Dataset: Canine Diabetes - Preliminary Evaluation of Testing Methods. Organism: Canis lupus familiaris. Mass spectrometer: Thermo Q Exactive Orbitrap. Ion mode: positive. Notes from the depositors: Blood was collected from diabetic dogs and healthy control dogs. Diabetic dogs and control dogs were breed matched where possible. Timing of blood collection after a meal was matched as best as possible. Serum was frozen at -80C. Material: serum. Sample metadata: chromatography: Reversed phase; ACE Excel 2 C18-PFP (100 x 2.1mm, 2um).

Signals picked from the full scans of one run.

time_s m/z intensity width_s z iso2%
46 289.1498 1.8e5 3 - -
46 264.0318 1.7e5 1 - -
47 220.0662 7.3e5 2 - -
47 180.0432 4.5e5 3 - -
47 341.1478 2.6e5 2 - -
47 385.1118 2.3e5 1 - -
47 351.1974 2.2e5 1 - -
47 83.0215 1.2e6 2 - -
47 281.2062 6.5e5 1 - -
47 144.9919 4.7e5 5 - -
47 113.0709 4.5e5 3 - -
47 201.9831 3.6e5 3 - -
47 177.0994 3.4e5 2 - -
47 70.0650 1.9e5 2 - -
47 163.0023 1.7e5 4 - -
47 93.0545 1.0e6 2 - -
47 90.5257 8.8e5 1 - -
47 164.0915 7.0e5 3 - -
47 74.0233 4.4e5 3 - -
47 273.1200 3.3e5 1 - -
47 265.0221 3.2e5 3 - -
47 75.0263 2.2e5 3 - -
47 115.0364 1.1e6 2 - -
47 119.0338 6.7e5 2 - -
47 75.0441 5.2e5 2 - -
47 237.0384 1.8e5 2 - -
47 171.1487 1.7e5 3 - -
47 177.0066 7.9e5 2 - -
47 208.0811 3.2e5 2 - -
47 112.0281 2.3e5 1 - -
47 230.0629 1.7e5 1 - -
48 237.1693 4.0e5 3 - -
48 99.0553 3.2e5 9 - -
48 219.0830 2.5e5 1 - -
48 88.5206 3.2e5 2 - -
48 95.5227 2.4e5 1 - -
48 148.0961 1.9e5 2 - -
48 292.1018 2.0e5 2 - -
48 303.0351 1.7e5 1 - -
48 203.0147 7.1e5 2 - -
48 145.0260 4.0e5 2 - -
48 238.9907 3.5e5 2 - -
48 352.2429 3.5e5 2 - -
48 203.1384 3.4e5 2 - -
48 317.0945 2.6e5 1 - -
48 310.1124 9.0e5 2 - -
48 243.0031 7.5e5 2 - -
48 178.0243 6.8e5 2 - -
48 131.0562 6.0e5 2 - -
48 115.0754 4.1e5 9 - -
48 113.0596 4.0e5 84 - -
48 168.0426 3.5e5 2 - -
48 73.0396 3.4e5 2 - -
48 149.0340 3.4e5 2 - -
48 332.0938 3.1e5 3 - -
48 113.0233 3.0e5 3 - -
48 177.1592 2.7e5 1 - -
48 231.0827 2.2e5 1 - -
48 289.0447 2.0e5 1 - -
48 355.0407 1.8e5 1 - -
48 76.0393 1.6e5 3 - -
49 100.0289 5.4e5 4 - -
49 223.1909 4.7e5 3 - -
49 138.0239 4.2e5 2 - -
49 160.0478 3.5e5 2 - -
49 136.5074 3.1e5 2 - -
49 189.0335 3.1e5 2 - -
49 160.9641 3.1e5 3 - -
49 248.9463 2.6e5 2 - -
49 105.0673 2.3e5 2 - -
49 144.0239 2.2e5 1 - -
49 186.0102 2.0e5 1 - -
49 201.9907 1.9e5 1 - -
49 258.9750 1.9e5 1 - -
49 99.0186 1.8e5 2 - -
49 121.0679 1.8e5 2 - -
49 178.0891 1.8e5 1 - -
49 160.0963 1.7e5 2 - -
49 153.0293 1.7e5 1 - -
49 137.5264 1.3e6 2 - -
49 113.0319 1.1e6 2 - -
49 143.1066 2.4e5 7 - -
49 117.0487 2.2e5 2 - -
49 94.5207 1.7e5 1 - -
49 157.1219 1.6e5 4 - -
49 140.0290 8.7e5 2 - -
49 105.1040 4.5e5 2 - -
49 132.1130 3.0e5 1 - -
49 131.9297 2.7e5 4 - -
49 141.0909 1.8e5 2 - -
49 82.0262 1.7e5 1 - -
49 119.5157 2.9e5 2 - -
49 106.0498 2.7e5 2 - -
49 115.0869 8.2e5 2 - -
49 182.1018 7.1e5 3 - -
49 131.5331 9.4e5 2 - -
49 143.0412 5.7e5 2 - -
49 146.0809 5.4e5 5 - -
49 139.5308 5.0e5 4 - -
49 173.0416 4.5e5 4 - -
49 184.0635 3.0e5 2 - -
49 264.9995 2.5e5 2 - -
49 139.9630 2.1e5 1 - -
49 125.0595 1.9e5 2 - -
49 162.1119 1.8e5 1 - -
50 191.1021 4.9e5 2 - -
50 111.0551 4.7e5 2 - -
50 177.0866 3.8e5 2 - -
50 111.0439 3.7e5 7 - -
50 165.0755 3.1e5 4 - -
50 140.5383 3.1e5 2 - -
50 128.0189 2.0e5 1 - -
50 156.0262 1.7e5 1 - -
50 243.1827 5.6e5 2 - -
50 245.1796 2.3e5 1 - -
50 275.1340 8.2e5 2 - -
50 81.5205 6.3e5 2 - -
50 249.0275 4.5e5 2 - -
50 114.0549 3.3e5 8 - -
50 231.0103 9.8e5 2 - -
50 246.1801 5.4e5 1 - -
50 134.0444 3.3e5 3 - -
50 71.0727 2.4e5 2 - -
50 133.0495 4.9e5 4 - -
50 130.5253 3.7e5 4 - -
50 204.0294 3.4e5 2 - -
50 191.0181 3.2e5 2 - -
50 115.4655 2.5e5 2 - -
50 125.0957 2.3e5 3 - -
50 116.6802 2.3e5 2 - -
51 191.1495 1.0e6 1 - -
51 226.0550 8.2e5 3 - -
51 200.0227 7.1e5 3 - -
51 127.0752 3.7e5 6 - -
51 160.0341 1.3e6 2 - -
51 192.5751 7.1e5 1 - -
51 81.5205 6.9e5 1 - -
51 384.1434 6.4e5 1 - -
51 172.9562 4.2e5 16 - -
51 137.0804 4.0e5 2 - -
51 134.0265 4.8e5 2 - -
51 154.0264 4.8e5 2 - -
51 122.5277 3.0e5 3 - -
51 215.9950 2.6e5 2 - -
51 252.9921 2.1e5 2 - -
51 211.0429 7.2e5 2 - -
51 205.0815 6.0e5 3 - -
51 112.0502 4.1e5 1 - -
51 315.0855 3.0e5 1 - -
51 180.0683 2.5e5 3 - -
51 250.1075 1.9e5 1 - -
51 257.0733 8.6e5 1 - -
51 147.0650 7.5e5 6 - -
51 157.1220 2.4e5 4 - -
52 365.1045 8.3e5 2 1 -
52 198.0251 6.3e5 2 - -
52 103.0500 3.8e5 4 - -
52 151.0472 2.7e5 1 - -
52 335.0932 1.8e5 1 - -
52 246.1438 3.7e5 2 - -
52 211.5514 2.4e5 2 - -
52 124.5250 1.9e5 3 - -
52 360.1491 3.1e5 2 - -
52 188.1022 2.1e5 3 - -
52 235.0918 1.9e5 2 - -
52 161.0917 8.3e5 2 - -
52 149.9401 2.6e5 14 - -
52 133.0602 1.8e5 1 - -
52 233.1489 1.7e5 1 - -
52 100.0288 4.5e5 12 - -
52 226.1178 3.2e5 2 - -
52 200.0439 2.1e5 1 - -
52 278.0797 7.2e5 2 - -
52 91.0275 5.8e5 2 - -
52 72.0807 4.5e5 2 - -
52 191.1382 1.9e5 1 - -
53 106.0861 1.0e6 2 - -
53 254.1490 9.7e5 1 1 -
53 181.1539 4.5e5 1 - -
53 112.0616 2.5e5 2 - -
53 102.0337 6.4e5 6 - -
53 88.0756 4.4e5 14 - -
53 107.5866 2.3e5 1 - -
53 160.9641 1.7e5 3 - -
53 183.0757 4.5e5 2 - -
53 88.0392 9.7e5 3 - -
53 98.0574 5.3e5 2 - -
53 138.0785 4.7e5 2 - -
53 186.9557 2.4e5 14 - -
53 174.0192 2.3e5 3 - -
53 205.1177 2.1e5 2 - -
53 173.1278 1.9e5 2 - -
54 70.0125 9.5e5 6 - -
54 207.1446 9.1e5 2 - -
54 72.0551 2.5e5 1 - -
54 100.0392 2.2e5 6 - -
54 216.0285 2.2e5 2 - -
54 87.0785 2.0e5 2 - -
54 73.0283 1.9e5 2 - -
54 104.0341 1.9e5 4 - -
